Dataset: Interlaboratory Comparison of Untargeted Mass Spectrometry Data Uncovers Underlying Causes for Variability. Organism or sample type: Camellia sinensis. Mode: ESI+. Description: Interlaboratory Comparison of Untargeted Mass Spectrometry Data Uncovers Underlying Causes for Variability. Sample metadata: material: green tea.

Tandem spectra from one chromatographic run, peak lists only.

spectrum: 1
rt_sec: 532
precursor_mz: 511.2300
m_z: [107.088,127.071,137.006,150.132,155.011,229.046,247.057,265.248,266.259,339.288,340.294,367.143,371.151,371.166,385.171,385.287,469.332,471.082,475.285,476.293,481.314,497.314]
int: [368,345,278,313,1117,278,397,627,301,10000,2693,338,422,812,634,635,293,249,1137,267,314,261]

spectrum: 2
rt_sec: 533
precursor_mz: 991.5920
m_z: [990.538,991.559,991.659]
int: [69,10000,132]

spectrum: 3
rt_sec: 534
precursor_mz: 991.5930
m_z: [990.552,991.558,991.690]
int: [90,10000,53]

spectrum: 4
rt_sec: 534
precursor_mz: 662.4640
m_z: [184.074,185.076]
int: [10000,398]

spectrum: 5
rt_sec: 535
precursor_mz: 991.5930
m_z: [990.549,991.458,991.559,991.676]
int: [130,64,10000,130]

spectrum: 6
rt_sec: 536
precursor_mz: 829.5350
m_z: [184.075,573.487,669.629,794.538,812.547]
int: [10000,2928,1966,1870,3355]

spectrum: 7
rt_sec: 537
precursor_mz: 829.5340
m_z: [184.073,668.613]
int: [10000,2887]

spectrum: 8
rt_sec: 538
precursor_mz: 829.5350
m_z: [184.075,573.489]
int: [10000,2590]

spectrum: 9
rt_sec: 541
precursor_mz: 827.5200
m_z: [184.073,425.214,668.614]
int: [10000,5174,1942]

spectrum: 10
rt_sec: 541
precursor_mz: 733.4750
m_z: [89.060,184.073,185.075,392.311,399.241,421.227,424.290,425.217,451.364,455.219,475.302,509.341,571.441,573.478,574.493,595.461,636.503,649.455,714.851]
int: [2463,8715,3188,8056,1879,2430,2234,10000,2547,3652,2379,6178,1857,2219,2127,1823,1984,2814,2046]

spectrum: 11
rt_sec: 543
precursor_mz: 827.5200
m_z: [184.073,201.083,425.215,426.219,650.606,668.617,687.630,794.542,810.566,812.542]
int: [10000,684,4996,1417,806,1527,700,896,1192,1055]

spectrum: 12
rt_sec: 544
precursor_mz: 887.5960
m_z: [441.290,559.234,591.261,592.262,593.265,608.264,609.268,609.464,610.269,610.292,611.280,869.556,870.557,871.566,872.482]
int: [205,315,10000,4395,834,1090,7300,284,2175,732,576,5490,3238,1061,235]
